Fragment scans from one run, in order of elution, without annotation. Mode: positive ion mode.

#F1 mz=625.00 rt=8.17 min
84.960 125, 91.055 97, 201.047 146, 221.120 220, 222.127 93, 236.144 478, 237.148 107, 242.100 102, 248.201 144, 250.159 100, 254.191 106, 264.175 113, 266.191 142, 268.206 397, 270.222 235, 279.094 133, 280.206 222, 282.222 250, 284.237 138, 286.253 100, 294.221 127, 296.237 98, 298.253 198, 300.269 195, 302.284 151, 308.237 109, 312.269 178, 314.284 364, 316.299 107, 326.284 189, 328.300 150, 335.218 106, 411.199 999, 412.203 175, 415.304 122, 561.358 124

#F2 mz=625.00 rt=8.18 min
84.960 123, 91.055 110, 201.047 143, 221.120 258, 236.144 487, 242.101 190, 248.202 146, 250.159 130, 254.190 109, 264.176 120, 266.192 180, 268.206 404, 270.222 257, 279.093 140, 280.206 256, 282.222 295, 284.238 163, 286.253 114, 294.222 143, 296.238 122, 298.253 230, 300.269 235, 302.284 167, 308.239 113, 312.268 200, 314.284 412, 316.300 136, 326.285 209, 328.301 138, 335.220 128, 409.184 107, 411.199 999, 412.203 176, 415.302 112, 459.329 101, 561.357 126

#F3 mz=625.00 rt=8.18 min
84.960 153, 91.054 131, 119.086 124, 201.047 195, 221.120 289, 236.144 455, 242.100 274, 248.202 191, 250.160 176, 254.191 146, 256.206 142, 264.176 131, 266.190 213, 268.206 438, 270.222 274, 279.094 221, 280.207 340, 282.222 331, 284.238 187, 286.254 142, 294.222 173, 296.238 123, 298.253 268, 300.269 253, 302.285 213, 312.268 234, 314.285 497, 316.299 152, 326.285 259, 328.300 146, 335.221 118, 371.277 120, 401.172 123, 411.199 999, 412.204 183, 561.359 127

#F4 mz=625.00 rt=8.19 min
84.960 186, 91.055 163, 105.070 130, 201.047 246, 221.120 282, 236.143 416, 242.100 377, 248.201 194, 250.159 257, 254.191 185, 256.206 239, 264.175 157, 266.190 253, 268.206 448, 270.222 388, 279.094 238, 280.206 420, 282.222 406, 284.237 208, 286.252 157, 294.222 217, 296.237 154, 298.253 332, 300.269 359, 302.285 243, 312.269 288, 314.284 562, 316.299 166, 326.284 286, 328.300 195, 401.172 340, 409.184 155, 411.199 999, 412.203 179, 487.175 146, 561.356 139

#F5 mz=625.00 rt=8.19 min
84.960 221, 91.054 224, 201.047 196, 221.120 316, 236.144 338, 242.100 443, 248.201 230, 250.159 319, 254.191 264, 256.205 291, 264.174 185, 266.190 290, 268.206 450, 270.222 472, 279.093 239, 280.206 480, 282.222 502, 284.237 221, 286.253 178, 294.221 203, 296.238 194, 298.253 333, 300.268 370, 302.284 272, 312.269 314, 314.284 606, 316.299 154, 326.284 349, 328.300 263, 354.189 256, 401.172 605, 411.199 999, 412.203 159, 467.271 502, 487.172 201, 487.341 404

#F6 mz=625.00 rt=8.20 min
84.960 121, 91.054 189, 186.149 207, 201.047 155, 221.120 146, 236.143 147, 242.101 251, 248.202 138, 250.159 201, 254.190 129, 256.206 179, 264.174 115, 266.191 165, 268.206 246, 270.222 318, 279.094 157, 280.206 305, 282.221 289, 284.236 131, 294.221 130, 298.254 203, 300.268 192, 302.285 150, 304.300 131, 312.269 194, 314.284 366, 326.284 192, 328.300 155, 354.189 500, 401.173 489, 402.177 109, 411.199 525, 467.273 999, 468.275 213, 487.341 473, 488.345 120

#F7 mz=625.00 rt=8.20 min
91.055 113, 186.149 205, 201.047 46, 212.238 75, 214.144 52, 221.120 47, 242.101 65, 250.159 61, 254.138 69, 254.191 45, 256.206 62, 266.191 51, 268.206 87, 270.222 104, 280.206 93, 282.222 93, 284.238 48, 298.253 62, 300.268 60, 302.284 54, 304.300 137, 312.269 58, 314.284 129, 326.285 68, 328.300 58, 354.189 453, 355.192 81, 401.172 185, 411.199 163, 467.272 999, 468.276 238, 469.279 50, 483.243 56, 487.342 257, 488.346 72, 489.256 92

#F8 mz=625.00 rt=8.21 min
91.054 77, 186.149 211, 187.152 25, 201.048 23, 212.237 64, 214.144 58, 242.102 21, 250.159 24, 254.137 70, 256.207 26, 266.190 23, 268.205 34, 270.222 48, 280.206 42, 282.221 40, 298.253 27, 300.269 28, 304.300 119, 305.304 24, 312.270 24, 314.197 29, 314.284 51, 326.284 26, 328.300 29, 354.188 451, 355.192 80, 401.172 71, 411.199 66, 467.272 999, 467.491 31, 468.276 232, 469.279 40, 483.243 54, 487.341 128, 488.345 39, 489.255 101

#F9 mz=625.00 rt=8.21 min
72.081 27, 91.055 102, 186.149 369, 187.152 43, 212.238 86, 214.144 102, 254.137 111, 266.191 23, 268.206 35, 270.222 40, 280.206 38, 282.222 37, 298.253 23, 300.269 26, 304.301 162, 305.304 35, 312.269 23, 314.197 49, 314.285 46, 326.285 28, 328.300 28, 354.189 735, 354.380 23, 355.193 123, 399.286 25, 401.173 54, 411.200 61, 437.194 26, 467.274 999, 468.277 157, 469.278 37, 483.244 101, 487.342 119, 488.346 33, 489.255 181, 490.259 40

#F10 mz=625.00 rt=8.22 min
72.081 21, 91.054 50, 119.086 13, 186.149 266, 187.152 32, 212.238 45, 214.144 73, 254.137 74, 268.206 17, 270.222 19, 276.118 12, 280.206 18, 282.222 18, 300.270 12, 304.300 86, 305.304 20, 314.196 37, 314.285 24, 326.284 12, 328.299 15, 354.189 490, 354.379 17, 355.192 84, 399.285 17, 401.172 17, 411.199 30, 437.194 20, 467.273 999, 468.277 210, 469.278 27, 483.244 72, 484.249 15, 487.341 44, 488.345 12, 489.255 130, 490.258 28

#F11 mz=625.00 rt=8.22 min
72.081 16, 91.054 29, 119.086 12, 186.149 208, 187.152 25, 212.237 23, 214.144 58, 254.137 55, 268.206 12, 270.222 12, 280.206 10, 282.222 11, 304.300 48, 314.197 31, 314.285 15, 354.189 358, 354.380 13, 355.192 61, 399.286 14, 411.200 18, 437.194 19, 467.272 999, 468.276 185, 469.279 27, 483.244 54, 484.247 11, 487.342 18, 489.255 104, 490.259 22, 505.229 11

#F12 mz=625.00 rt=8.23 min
72.081 14, 91.054 20, 119.086 14, 186.149 185, 187.152 22, 212.237 16, 214.144 52, 254.137 50, 282.223 11, 304.301 32, 314.197 27, 314.285 14, 354.189 316, 354.379 11, 355.193 56, 399.286 12, 411.199 19, 437.194 24, 467.273 999, 468.278 215, 469.281 22, 483.244 48, 484.247 11, 489.255 94, 490.259 20

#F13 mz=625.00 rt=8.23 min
72.081 11, 91.055 14, 119.086 15, 186.149 155, 187.152 18, 214.144 43, 254.137 43, 268.206 10, 270.222 10, 282.222 11, 304.300 20, 314.197 23, 314.285 13, 354.189 280, 355.193 49, 399.285 10, 411.199 21, 437.194 32, 467.274 999, 468.278 199, 469.282 27, 483.244 42, 489.255 80, 490.258 16

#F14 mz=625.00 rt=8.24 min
72.081 11, 91.054 13, 119.086 21, 186.149 144, 187.152 17, 214.144 39, 254.137 44, 266.191 12, 268.206 14, 270.222 14, 280.206 13, 282.222 14, 298.253 10, 304.300 15, 314.197 21, 314.285 20, 354.189 283, 355.192 46, 411.199 32, 437.194 49, 438.197 11, 467.273 999, 468.276 192, 469.279 26, 483.244 41, 489.255 76, 490.258 16

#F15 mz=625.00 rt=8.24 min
91.055 22, 119.086 44, 186.149 209, 187.151 24, 214.144 55, 254.137 60, 266.191 30, 268.207 33, 270.222 33, 280.206 33, 282.222 38, 284.237 17, 298.253 25, 300.269 23, 302.285 17, 304.300 19, 312.270 20, 314.197 29, 314.284 47, 326.285 24, 328.300 19, 337.105 23, 354.189 424, 355.192 69, 401.173 21, 411.199 82, 437.194 113, 438.197 25, 441.224 19, 467.273 999, 467.492 33, 468.276 232, 469.278 35, 483.244 56, 489.255 107, 490.259 23

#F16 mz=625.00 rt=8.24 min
91.054 36, 119.086 60, 186.149 205, 201.047 36, 214.144 55, 248.201 30, 254.137 71, 266.191 61, 268.206 72, 270.221 70, 279.093 33, 280.206 66, 282.222 81, 284.238 33, 290.285 43, 298.253 49, 300.269 50, 302.284 34, 312.270 41, 314.197 30, 314.284 90, 326.284 46, 328.300 38, 337.105 94, 354.189 450, 355.193 71, 401.172 40, 411.199 160, 437.194 172, 438.197 40, 441.226 35, 467.273 999, 468.276 232, 469.278 35, 483.243 56, 489.255 111

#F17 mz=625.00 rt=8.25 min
84.960 63, 119.086 101, 186.149 197, 201.047 80, 248.201 69, 254.138 68, 266.190 131, 268.206 153, 270.222 145, 279.094 83, 280.206 135, 282.222 161, 284.238 73, 286.254 61, 290.284 120, 294.222 81, 296.237 62, 298.254 100, 300.269 96, 302.285 80, 312.269 91, 314.284 194, 326.284 94, 328.299 74, 337.105 333, 354.189 420, 355.192 68, 382.295 62, 401.173 67, 411.200 336, 412.203 62, 437.194 215, 441.225 62, 467.272 999, 468.276 215, 489.256 104

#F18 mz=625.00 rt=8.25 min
77.039 150, 84.960 168, 91.055 167, 105.033 153, 119.085 194, 186.149 188, 201.047 202, 248.202 146, 266.191 341, 268.206 424, 270.221 366, 279.093 217, 280.206 316, 282.222 405, 284.237 211, 286.254 151, 290.284 330, 294.222 195, 296.237 151, 298.253 283, 300.269 274, 302.285 179, 312.269 231, 314.284 506, 326.285 256, 328.300 214, 337.105 999, 338.109 160, 354.189 436, 382.294 216, 411.199 816, 412.202 153, 437.193 266, 447.282 195, 467.272 985, 468.277 208

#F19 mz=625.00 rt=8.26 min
84.960 165, 91.055 133, 105.034 131, 119.086 154, 201.047 188, 236.201 135, 248.201 159, 266.190 310, 268.206 401, 270.222 303, 279.093 165, 280.206 297, 282.222 403, 284.237 185, 286.254 158, 290.285 257, 294.222 180, 296.238 133, 298.253 272, 300.268 241, 302.284 180, 312.269 213, 314.284 480, 316.299 129, 326.285 259, 328.299 255, 337.105 999, 338.108 162, 354.189 130, 382.295 246, 387.251 128, 401.172 126, 411.199 851, 412.203 144, 447.281 179, 467.272 360

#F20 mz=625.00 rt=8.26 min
77.039 133, 84.960 198, 91.055 165, 95.086 131, 119.086 132, 201.047 205, 236.202 149, 248.201 186, 266.190 343, 268.206 493, 270.222 298, 279.093 221, 280.206 421, 282.222 504, 284.237 177, 286.253 181, 290.285 188, 294.221 207, 296.237 143, 298.253 306, 300.268 246, 302.285 210, 312.268 234, 314.284 547, 326.284 307, 328.300 339, 337.105 964, 338.108 161, 382.296 228, 387.252 159, 401.172 245, 411.199 999, 412.202 185, 415.302 139, 447.280 184, 467.274 193

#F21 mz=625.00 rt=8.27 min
84.960 204, 91.054 153, 119.085 127, 121.102 120, 201.047 201, 236.202 147, 248.201 192, 262.082 121, 266.191 367, 267.188 137, 268.206 433, 270.221 277, 279.094 192, 280.207 440, 282.222 506, 284.238 184, 286.253 161, 294.222 224, 296.238 142, 298.254 361, 300.268 280, 302.284 211, 312.269 234, 314.284 533, 316.299 143, 326.285 302, 328.300 383, 337.105 689, 337.236 136, 382.296 127, 387.251 132, 401.173 411, 411.199 999, 412.203 157, 415.303 135, 447.279 147

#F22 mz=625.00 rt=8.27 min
84.960 240, 91.054 165, 201.048 212, 208.170 178, 236.201 164, 248.201 207, 254.193 153, 262.082 153, 266.191 408, 267.188 153, 268.206 548, 270.221 289, 279.093 231, 280.206 548, 282.222 569, 284.238 218, 286.254 217, 294.222 265, 296.239 177, 298.253 385, 300.270 303, 302.284 224, 310.255 147, 312.269 295, 314.284 599, 316.300 167, 326.284 330, 328.300 457, 333.203 160, 335.220 142, 337.105 486, 337.236 224, 401.173 728, 402.177 163, 411.199 999, 412.203 153

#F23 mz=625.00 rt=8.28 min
84.960 254, 91.054 218, 110.072 200, 119.087 172, 156.077 192, 201.047 273, 208.170 221, 236.201 175, 248.202 226, 256.206 224, 262.080 163, 266.191 464, 268.206 561, 270.221 324, 279.094 288, 280.206 628, 282.221 596, 284.237 265, 286.253 246, 294.222 286, 296.237 173, 298.254 411, 300.269 334, 302.285 271, 312.269 357, 314.285 641, 316.299 195, 326.284 442, 328.299 490, 333.204 173, 335.219 162, 337.105 295, 337.236 302, 401.172 999, 402.177 208, 411.199 862

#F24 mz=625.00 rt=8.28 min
84.960 259, 91.055 196, 105.070 151, 110.072 318, 119.085 156, 156.078 300, 201.047 238, 208.170 155, 236.201 178, 248.203 235, 256.206 263, 262.081 157, 266.191 467, 268.206 536, 270.222 296, 278.191 154, 279.093 265, 280.207 618, 282.222 553, 284.238 206, 286.253 254, 294.222 264, 296.238 189, 298.254 400, 300.269 313, 302.285 272, 312.270 318, 314.285 568, 316.300 159, 326.284 385, 328.301 498, 337.236 289, 394.306 167, 401.173 999, 402.177 214, 411.200 610

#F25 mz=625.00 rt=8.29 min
84.960 277, 91.054 228, 95.086 183, 110.071 542, 119.086 195, 156.077 489, 201.047 328, 236.201 220, 248.202 309, 256.205 434, 266.191 625, 268.206 694, 270.222 388, 278.191 199, 279.093 339, 280.207 786, 282.223 659, 284.238 257, 286.253 276, 294.223 370, 296.238 208, 298.254 519, 300.270 366, 302.285 279, 312.269 367, 314.285 755, 316.301 209, 326.284 519, 328.300 667, 333.204 196, 335.221 213, 337.236 327, 394.306 291, 401.173 999, 402.176 213, 411.200 545

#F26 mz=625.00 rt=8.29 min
84.961 404, 91.055 340, 110.071 672, 119.086 294, 156.077 567, 201.047 443, 236.143 294, 236.201 287, 248.201 403, 256.206 663, 266.191 993, 268.206 870, 270.222 588, 278.191 262, 279.093 344, 280.206 970, 282.222 837, 284.238 353, 286.253 395, 294.221 458, 296.238 284, 298.254 691, 300.269 477, 302.285 433, 312.269 535, 314.284 986, 316.302 307, 326.284 828, 328.300 862, 335.219 293, 337.236 289, 394.307 385, 401.173 999, 411.200 603, 485.254 385, 573.304 293

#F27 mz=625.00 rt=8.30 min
84.960 357, 91.055 299, 110.071 510, 119.087 283, 156.078 459, 171.106 279, 201.047 470, 221.120 286, 236.144 349, 238.160 276, 248.202 398, 256.206 770, 266.190 999, 268.207 781, 270.222 539, 279.094 436, 279.280 298, 280.207 879, 282.222 788, 284.237 368, 286.254 391, 294.222 468, 296.239 279, 298.254 584, 300.269 479, 302.285 426, 312.269 525, 314.284 906, 326.285 860, 328.300 857, 335.219 299, 401.174 570, 411.200 696, 485.251 675, 497.237 272, 573.305 356

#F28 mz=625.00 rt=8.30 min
84.960 310, 91.055 301, 110.071 289, 156.078 283, 171.105 305, 201.047 396, 221.121 314, 236.144 435, 236.202 267, 248.202 360, 256.207 751, 266.191 999, 267.190 268, 268.206 722, 270.222 576, 278.190 245, 279.094 374, 279.281 249, 280.207 735, 282.222 763, 284.238 327, 286.253 359, 294.222 447, 298.254 578, 300.270 462, 302.285 343, 312.270 438, 314.285 771, 326.284 803, 328.301 839, 335.220 270, 401.173 247, 411.200 707, 485.252 911, 497.238 283, 573.304 337

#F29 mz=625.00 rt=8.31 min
84.960 311, 91.055 300, 105.070 240, 119.086 228, 131.086 230, 133.101 245, 171.106 309, 201.047 353, 221.121 341, 236.143 416, 236.202 232, 248.201 347, 256.206 807, 266.192 959, 268.206 718, 270.222 557, 279.094 402, 280.207 724, 282.222 819, 284.237 284, 286.253 334, 294.222 387, 298.254 606, 300.269 428, 302.285 291, 312.270 407, 314.285 773, 315.158 321, 316.300 229, 317.172 259, 326.284 780, 328.300 752, 335.219 292, 411.200 834, 485.253 999, 497.238 351

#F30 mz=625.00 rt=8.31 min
84.960 363, 91.055 323, 131.085 252, 133.100 258, 171.106 301, 201.047 361, 221.120 369, 236.144 495, 236.202 245, 248.202 316, 256.206 782, 266.191 999, 268.206 713, 270.221 562, 279.094 370, 280.206 680, 282.222 816, 284.237 323, 286.254 337, 294.222 367, 296.238 267, 298.253 489, 300.270 450, 302.285 357, 312.269 402, 314.285 817, 315.158 420, 317.174 341, 326.285 857, 328.299 693, 335.220 309, 382.294 309, 411.199 840, 447.278 306, 485.251 917, 497.237 337

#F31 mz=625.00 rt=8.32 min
84.960 351, 91.055 323, 105.070 272, 131.085 267, 171.106 305, 201.047 419, 221.121 441, 236.144 593, 248.202 365, 254.191 279, 256.206 768, 266.191 999, 268.206 742, 270.222 594, 279.095 399, 280.206 685, 282.222 892, 284.238 366, 286.252 338, 294.222 401, 296.237 268, 298.253 557, 300.269 463, 302.284 337, 312.269 465, 314.284 936, 315.158 412, 317.173 457, 326.285 890, 328.300 692, 335.219 328, 382.295 453, 411.200 844, 447.281 389, 485.251 707, 497.236 355

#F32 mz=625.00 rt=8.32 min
84.960 355, 91.054 328, 119.087 299, 201.047 422, 221.120 439, 236.144 528, 248.202 353, 254.191 327, 256.207 645, 266.191 999, 268.206 868, 270.222 620, 279.094 404, 280.206 777, 282.222 883, 284.238 357, 286.254 352, 294.221 428, 296.238 290, 298.254 610, 300.269 554, 302.286 374, 312.270 491, 314.285 966, 315.157 386, 317.174 459, 326.284 896, 328.300 783, 335.220 354, 381.261 454, 382.294 459, 411.200 716, 447.282 421, 467.274 390, 485.252 454, 497.238 389

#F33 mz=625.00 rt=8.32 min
84.960 360, 91.054 334, 201.048 434, 221.120 437, 236.143 428, 248.202 372, 254.191 324, 256.206 463, 266.191 905, 268.206 919, 270.222 665, 279.094 469, 280.206 800, 282.222 885, 284.238 290, 286.253 382, 294.222 451, 296.238 316, 298.253 584, 300.269 536, 302.285 361, 312.269 459, 314.284 999, 315.159 310, 316.301 275, 317.173 380, 326.284 876, 328.300 788, 335.219 310, 381.261 702, 382.296 354, 411.200 597, 447.281 405, 467.273 578, 497.235 372, 553.184 280

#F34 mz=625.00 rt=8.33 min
84.960 407, 91.055 324, 201.046 427, 221.120 305, 236.144 320, 248.202 352, 254.191 357, 256.205 312, 266.191 808, 268.207 963, 270.222 684, 279.094 499, 280.206 741, 281.081 286, 282.222 905, 284.237 296, 286.254 350, 294.222 421, 296.237 337, 298.254 594, 300.268 507, 302.285 400, 312.269 454, 314.284 981, 316.299 322, 326.285 897, 328.299 784, 335.218 278, 354.189 345, 381.261 999, 411.199 421, 419.150 404, 447.281 321, 467.273 782, 497.237 357, 553.183 501

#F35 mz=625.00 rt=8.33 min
84.960 322, 201.047 432, 207.066 274, 248.201 303, 254.191 316, 265.108 246, 266.190 671, 268.206 822, 270.221 525, 279.094 386, 280.206 637, 281.081 339, 282.222 801, 284.237 304, 286.253 298, 290.285 270, 294.223 332, 296.238 279, 298.253 515, 300.269 443, 302.285 295, 312.269 390, 314.284 820, 316.300 279, 326.284 699, 328.300 710, 354.190 282, 381.261 999, 411.199 288, 419.149 474, 453.300 262, 467.274 669, 497.239 330, 535.304 243, 553.184 517, 617.333 322

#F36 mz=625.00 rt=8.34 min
84.960 385, 91.055 272, 95.085 273, 105.070 315, 201.047 341, 207.066 301, 248.201 320, 254.191 266, 266.191 680, 268.206 874, 270.222 599, 279.094 376, 280.206 718, 281.081 288, 282.222 999, 284.238 371, 286.254 361, 290.285 423, 294.223 354, 296.238 341, 298.254 572, 300.269 481, 302.286 353, 312.270 472, 314.285 854, 316.299 269, 326.285 830, 328.300 694, 354.190 266, 381.261 984, 419.149 474, 453.300 272, 467.274 615, 497.238 407, 553.183 520, 617.332 521

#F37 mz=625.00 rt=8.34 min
84.960 362, 91.055 354, 105.071 376, 119.086 323, 201.048 482, 207.066 353, 248.201 353, 254.190 335, 265.107 362, 266.191 731, 268.207 958, 270.222 529, 275.201 323, 279.094 472, 280.207 956, 282.222 999, 284.237 382, 286.255 381, 290.286 572, 294.223 328, 296.238 387, 298.254 635, 300.270 486, 302.287 356, 312.269 469, 314.285 931, 316.301 313, 326.285 907, 328.300 845, 381.261 928, 419.151 439, 467.274 437, 497.236 478, 529.281 433, 553.182 420, 617.331 605

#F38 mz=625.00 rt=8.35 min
84.960 342, 91.054 323, 95.086 264, 105.070 359, 119.086 274, 133.100 276, 201.047 366, 207.065 296, 236.202 284, 248.202 339, 265.109 364, 266.191 675, 268.206 813, 270.222 452, 275.201 351, 279.094 393, 280.206 882, 282.221 999, 284.237 327, 286.253 312, 290.285 581, 294.222 325, 296.238 382, 298.253 532, 300.269 480, 302.285 383, 312.270 415, 314.284 793, 315.193 290, 316.301 273, 326.284 749, 328.301 830, 381.260 569, 497.237 654, 529.277 799, 617.329 500

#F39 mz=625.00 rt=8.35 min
84.960 300, 91.054 281, 105.070 327, 119.086 247, 201.047 331, 207.066 284, 210.087 306, 236.202 295, 248.202 285, 265.108 312, 266.191 642, 267.187 264, 268.206 660, 270.221 344, 275.201 322, 279.094 310, 280.207 896, 282.222 968, 284.237 302, 286.254 314, 290.285 379, 294.222 298, 296.238 310, 298.253 507, 300.272 460, 302.285 336, 312.269 354, 314.285 714, 326.285 577, 328.301 787, 381.261 329, 497.237 676, 529.279 999, 530.281 247, 600.336 312, 617.332 306

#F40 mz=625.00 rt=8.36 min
84.960 215, 91.054 194, 95.086 169, 105.070 183, 119.086 197, 201.047 246, 207.066 209, 210.087 237, 236.201 187, 248.202 225, 262.161 217, 265.108 241, 266.190 459, 268.206 431, 270.222 227, 279.094 287, 280.206 697, 282.222 710, 284.237 169, 286.254 213, 294.222 191, 296.238 217, 298.254 408, 300.278 486, 302.285 239, 312.269 224, 314.285 499, 326.284 385, 327.169 185, 328.301 557, 437.195 175, 445.275 191, 497.237 566, 529.278 999, 530.282 245, 600.336 266

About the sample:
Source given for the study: cover crops
Material: root exudate
Method: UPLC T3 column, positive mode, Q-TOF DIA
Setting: hydroponic
Dataset: CoverCrop RootExudates LCMS/MS DIA
MassIVE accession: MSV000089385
